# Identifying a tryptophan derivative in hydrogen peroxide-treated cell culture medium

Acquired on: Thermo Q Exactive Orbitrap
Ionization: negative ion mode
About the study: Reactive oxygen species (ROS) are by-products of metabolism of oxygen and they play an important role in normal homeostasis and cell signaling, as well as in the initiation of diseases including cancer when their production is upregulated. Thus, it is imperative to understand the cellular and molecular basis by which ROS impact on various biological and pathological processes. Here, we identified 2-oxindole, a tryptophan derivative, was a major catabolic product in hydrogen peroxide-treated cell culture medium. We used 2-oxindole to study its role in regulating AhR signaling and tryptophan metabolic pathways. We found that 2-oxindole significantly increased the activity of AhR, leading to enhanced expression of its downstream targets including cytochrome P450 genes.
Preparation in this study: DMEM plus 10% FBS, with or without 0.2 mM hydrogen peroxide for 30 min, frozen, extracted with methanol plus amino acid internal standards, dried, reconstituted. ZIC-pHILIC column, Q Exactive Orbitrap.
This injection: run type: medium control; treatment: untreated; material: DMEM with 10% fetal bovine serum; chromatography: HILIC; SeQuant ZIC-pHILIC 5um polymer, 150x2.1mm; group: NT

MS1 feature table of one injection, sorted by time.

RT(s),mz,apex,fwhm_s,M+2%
176,203.076,3.6e4,34,-
177,385.166,1.7e5,15,-
177,215.970,1.2e5,11,-
177,121.028,7.7e4,19,-
177,582.343,6.7e4,21,-
177,763.563,5.7e4,37,-
177,187.133,4.8e4,14,-
177,211.134,4.5e4,8,-
177,213.149,4.5e4,16,-
177,135.044,4.3e4,17,-
177,273.132,3.8e4,11,-
177,196.025,3.8e4,9,-
177,285.207,3.7e4,11,-
179,333.198,2.0e5,11,-
179,298.145,1.6e5,12,-
179,584.359,8.2e4,18,-
179,253.144,7.6e4,20,-
179,227.071,7.5e4,7,-
179,498.290,6.9e4,13,-
179,169.123,6.8e4,9,-
179,599.322,6.4e4,17,-
179,311.187,5.2e4,9,-
179,209.094,3.8e4,7,-
179,96.032,3.3e4,50,-
182,166.040,4.2e4,6,-
182,83.010,4.0e4,34,-
182,96.019,3.4e4,45,-
183,155.107,5.5e4,13,-
183,167.037,2.6e4,6,-
185,221.082,1.7e5,10,-
185,173.024,9.2e4,9,-
185,173.117,6.2e4,14,-
185,230.997,5.5e4,10,-
187,223.181,1.5e5,12,-
187,94.996,7.5e4,9,-
187,201.113,4.7e4,16,-
187,329.234,3.5e4,19,-
187,284.127,3.4e4,30,-
187,149.035,2.5e4,14,-
187,93.020,2.4e4,14,-
